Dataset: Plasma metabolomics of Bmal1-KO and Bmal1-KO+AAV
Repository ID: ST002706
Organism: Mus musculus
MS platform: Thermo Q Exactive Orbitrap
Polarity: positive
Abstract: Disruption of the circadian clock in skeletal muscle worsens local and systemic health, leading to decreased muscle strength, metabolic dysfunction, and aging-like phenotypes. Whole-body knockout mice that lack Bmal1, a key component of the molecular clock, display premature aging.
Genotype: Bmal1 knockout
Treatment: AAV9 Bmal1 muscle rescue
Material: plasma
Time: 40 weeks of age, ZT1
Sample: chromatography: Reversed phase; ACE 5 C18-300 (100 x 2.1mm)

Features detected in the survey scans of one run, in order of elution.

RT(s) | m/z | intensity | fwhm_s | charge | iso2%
43 | 644.680 | 1.8e5 | 2 | - | -
43 | 688.660 | 1.7e5 | 1 | - | -
43 | 728.644 | 1.7e5 | 1 | - | -
43 | 604.699 | 1.6e5 | 1 | - | -
43 | 584.725 | 1.5e5 | 1 | - | -
43 | 616.675 | 1.5e5 | 1 | - | -
43 | 588.722 | 1.5e5 | 1 | - | -
43 | 177.061 | 1.3e5 | 1 | - | -
43 | 704.633 | 1.3e5 | 1 | - | -
43 | 472.807 | 1.3e5 | 1 | - | -
43 | 642.682 | 1.3e5 | 1 | - | -
43 | 760.593 | 1.3e5 | 1 | - | -
43 | 630.702 | 1.2e5 | 1 | - | -
43 | 278.874 | 1.2e5 | 1 | - | -
43 | 434.771 | 9.2e5 | 2 | - | -
43 | 432.774 | 8.6e5 | 2 | - | -
43 | 274.880 | 8.0e5 | 1 | - | -
43 | 476.756 | 6.5e5 | 2 | - | -
43 | 392.793 | 6.5e5 | 2 | - | -
43 | 308.825 | 6.4e5 | 2 | - | -
43 | 334.836 | 5.6e5 | 2 | - | -
43 | 390.795 | 5.5e5 | 2 | - | -
43 | 332.839 | 5.4e5 | 2 | - | -
43 | 210.887 | 5.2e5 | 2 | - | -
43 | 448.749 | 4.3e5 | 2 | - | -
43 | 436.768 | 4.0e5 | 2 | - | -
43 | 490.732 | 3.9e5 | 2 | - | -
43 | 352.807 | 3.7e5 | 2 | - | -
43 | 560.717 | 3.6e5 | 1 | - | -
43 | 478.753 | 3.6e5 | 2 | - | -
43 | 618.675 | 3.1e5 | 2 | - | -
43 | 532.716 | 3.0e5 | 2 | - | -
43 | 518.736 | 3.0e5 | 2 | - | -
43 | 576.693 | 2.8e5 | 2 | - | -
43 | 536.711 | 2.7e5 | 2 | - | -
43 | 676.633 | 2.6e5 | 2 | - | -
43 | 620.673 | 2.2e5 | 1 | - | -
43 | 634.650 | 2.1e5 | 2 | - | -
43 | 600.701 | 2.1e5 | 1 | - | -
43 | 578.691 | 2.0e5 | 1 | - | -
43 | 594.669 | 2.0e5 | 2 | - | -
43 | 336.833 | 1.9e5 | 2 | - | -
43 | 520.735 | 1.9e5 | 1 | - | -
43 | 752.563 | 1.8e5 | 1 | - | -
43 | 678.630 | 1.7e5 | 2 | - | -
43 | 574.695 | 1.5e5 | 2 | - | -
43 | 802.576 | 1.4e5 | 1 | - | -
43 | 778.566 | 1.3e5 | 1 | - | -
43 | 718.615 | 1.3e5 | 1 | - | -
43 | 734.593 | 1.2e5 | 1 | - | -
43 | 622.622 | 1.2e5 | 1 | - | -
44 | 406.771 | 9.5e5 | 2 | - | -
44 | 364.787 | 9.2e5 | 2 | - | -
44 | 306.828 | 7.6e5 | 2 | - | -
44 | 410.765 | 6.3e5 | 2 | - | -
44 | 492.730 | 5.6e5 | 2 | - | -
44 | 464.729 | 4.3e5 | 2 | - | -
44 | 550.688 | 4.3e5 | 2 | - | -
44 | 324.807 | 4.2e5 | 2 | - | -
44 | 534.714 | 4.2e5 | 2 | - | -
44 | 322.810 | 3.8e5 | 2 | - | -
44 | 552.686 | 3.1e5 | 2 | - | -
44 | 592.670 | 3.1e5 | 2 | - | -
44 | 268.845 | 3.0e5 | 2 | - | -
44 | 494.727 | 3.0e5 | 2 | - | -
44 | 610.644 | 2.5e5 | 2 | - | -
44 | 548.690 | 2.3e5 | 2 | - | -
44 | 506.708 | 2.2e5 | 2 | - | -
44 | 692.609 | 1.8e5 | 1 | - | -
44 | 666.603 | 1.8e5 | 2 | - | -
44 | 636.649 | 1.7e5 | 2 | - | -
44 | 694.605 | 1.6e5 | 2 | - | -
44 | 193.035 | 1.6e5 | 1 | - | -
44 | 590.673 | 1.5e5 | 2 | - | -
44 | 586.635 | 1.4e5 | 1 | - | -
44 | 662.655 | 1.4e5 | 1 | - | -
44 | 708.584 | 1.3e5 | 1 | - | -
44 | 810.519 | 1.3e5 | 1 | - | -
44 | 286.817 | 1.3e5 | 1 | - | -
44 | 570.657 | 1.0e5 | 1 | - | -
44 | 554.682 | 1.0e5 | 1 | - | -
44 | 842.471 | 9.9e4 | 1 | - | -
44 | 398.739 | 8.8e5 | 2 | - | -
44 | 422.745 | 8.5e5 | 2 | - | -
44 | 338.784 | 7.7e5 | 2 | - | -
44 | 284.820 | 7.3e5 | 2 | - | -
44 | 426.740 | 7.3e5 | 2 | - | -
44 | 466.726 | 6.6e5 | 2 | - | -
44 | 164.909 | 5.8e5 | 2 | - | -
44 | 468.724 | 4.5e5 | 2 | - | -
44 | 508.705 | 4.0e5 | 2 | - | -
44 | 524.684 | 3.8e5 | 2 | - | -
44 | 542.656 | 3.8e5 | 2 | - | -
44 | 608.645 | 3.5e5 | 2 | - | -
44 | 526.681 | 3.4e5 | 2 | - | -
44 | 598.617 | 3.2e5 | 2 | - | -
44 | 384.758 | 3.1e5 | 2 | - | -
44 | 566.663 | 3.1e5 | 2 | - | -
44 | 452.746 | 2.8e5 | 2 | - | -
44 | 510.703 | 2.6e5 | 2 | - | -
44 | 684.576 | 2.3e5 | 2 | - | -
44 | 626.618 | 2.3e5 | 2 | - | -
44 | 470.720 | 2.0e5 | 1 | - | -
44 | 412.761 | 1.8e5 | 2 | - | -
44 | 486.694 | 1.7e5 | 2 | - | -
44 | 182.880 | 1.6e5 | 2 | - | -
44 | 652.625 | 1.6e5 | 2 | - | -
44 | 528.677 | 1.5e5 | 2 | - | -
44 | 602.611 | 1.5e5 | 1 | - | -
44 | 710.581 | 1.5e5 | 1 | - | -
44 | 784.516 | 1.5e5 | 1 | - | -
44 | 444.712 | 1.4e5 | 1 | - | -
44 | 724.561 | 1.4e5 | 1 | - | -
44 | 768.538 | 1.3e5 | 1 | - | -
44 | 686.572 | 1.3e5 | 1 | - | -
44 | 698.553 | 1.3e5 | 1 | - | -
44 | 528.632 | 1.3e5 | 1 | - | -
44 | 736.587 | 1.2e5 | 1 | - | -
44 | 612.641 | 1.2e5 | 1 | - | -
44 | 826.494 | 1.1e5 | 1 | - | -
44 | 440.717 | 8.1e5 | 2 | - | -
44 | 416.710 | 7.9e5 | 2 | - | -
44 | 354.758 | 7.3e5 | 2 | - | -
44 | 482.701 | 7.0e5 | 2 | - | -
44 | 382.759 | 6.6e5 | 2 | - | -
44 | 300.794 | 6.4e5 | 2 | - | -
44 | 412.716 | 6.0e5 | 2 | - | -
44 | 358.752 | 6.0e5 | 2 | - | -
44 | 396.742 | 5.4e5 | 2 | - | -
44 | 438.719 | 5.3e5 | 2 | - | -
44 | 450.747 | 5.1e5 | 2 | - | -
44 | 100.917 | 4.9e5 | 3 | - | -
44 | 191.076 | 4.8e5 | 2 | - | -
44 | 484.698 | 4.7e5 | 2 | - | -
44 | 458.694 | 4.6e5 | 2 | - | -
44 | 498.675 | 4.6e5 | 2 | - | -
44 | 540.659 | 4.0e5 | 2 | - | -
44 | 368.781 | 4.0e5 | 2 | - | -
44 | 480.703 | 3.9e5 | 2 | - | -
44 | 516.651 | 3.2e5 | 2 | - | -
44 | 454.698 | 3.2e5 | 2 | - | -
44 | 514.653 | 3.1e5 | 2 | - | -
44 | 624.620 | 3.1e5 | 2 | - | -
44 | 600.614 | 3.0e5 | 2 | - | -
44 | 582.641 | 3.0e5 | 2 | - | -
44 | 530.630 | 3.0e5 | 2 | - | -
44 | 151.951 | 2.9e5 | 2 | - | -
44 | 614.591 | 2.7e5 | 2 | - | -
44 | 476.666 | 2.4e5 | 2 | - | -
44 | 522.686 | 2.2e5 | 2 | - | -
44 | 640.596 | 2.2e5 | 1 | - | -
44 | 402.733 | 2.2e5 | 2 | - | -
44 | 658.571 | 2.2e5 | 1 | - | -
44 | 538.661 | 2.1e5 | 2 | - | -
44 | 460.691 | 2.1e5 | 2 | - | -
44 | 668.600 | 2.0e5 | 2 | - | -
44 | 360.749 | 2.0e5 | 2 | - | -
44 | 544.653 | 2.0e5 | 2 | - | -
44 | 642.594 | 2.0e5 | 2 | - | -
44 | 534.624 | 2.0e5 | 2 | - | -
44 | 428.736 | 1.9e5 | 2 | 2 | -
44 | 564.665 | 1.9e5 | 2 | - | -
44 | 588.586 | 1.8e5 | 2 | - | -
44 | 650.627 | 1.7e5 | 2 | - | -
44 | 512.654 | 1.6e5 | 2 | - | -
44 | 618.586 | 1.6e5 | 2 | - | -
44 | 758.509 | 1.5e5 | 1 | - | -
44 | 344.775 | 1.4e5 | 2 | - | -
44 | 628.618 | 1.4e5 | 1 | - | -
44 | 726.559 | 1.4e5 | 1 | - | -
44 | 576.604 | 1.4e5 | 2 | - | -
44 | 742.533 | 1.3e5 | 1 | - | -
44 | 606.648 | 1.3e5 | 1 | - | -
44 | 612.595 | 1.1e5 | 1 | - | -
44 | 766.543 | 1.1e5 | 1 | - | -
44 | 750.566 | 1.1e5 | 1 | - | -
44 | 718.525 | 1.1e5 | 1 | - | -
44 | 386.756 | 1.0e5 | 1 | - | -
44 | 834.437 | 1.0e5 | 1 | - | -
44 | 430.688 | 7.5e5 | 2 | - | -
44 | 207.050 | 7.2e5 | 2 | - | -
44 | 472.672 | 6.6e5 | 2 | - | -
44 | 372.729 | 6.4e5 | 2 | - | -
44 | 312.772 | 6.2e5 | 2 | - | -
44 | 400.737 | 6.0e5 | 2 | - | -
44 | 456.696 | 5.9e5 | 2 | - | -
44 | 342.778 | 5.3e5 | 2 | - | -
44 | 442.714 | 5.0e5 | 2 | - | -
44 | 120.003 | 4.9e5 | 2 | - | -
44 | 474.669 | 4.8e5 | 2 | - | -
44 | 380.761 | 4.8e5 | 2 | - | -
44 | 374.727 | 4.1e5 | 2 | - | -
44 | 180.883 | 3.7e5 | 2 | - | -
44 | 556.634 | 3.6e5 | 2 | - | -
44 | 558.631 | 3.4e5 | 2 | - | -
44 | 351.988 | 3.1e5 | 1 | - | -
44 | 470.675 | 3.0e5 | 2 | - | -
44 | 532.627 | 2.9e5 | 2 | - | -
44 | 166.906 | 2.7e5 | 2 | - | -
44 | 568.660 | 2.6e5 | 2 | - | -
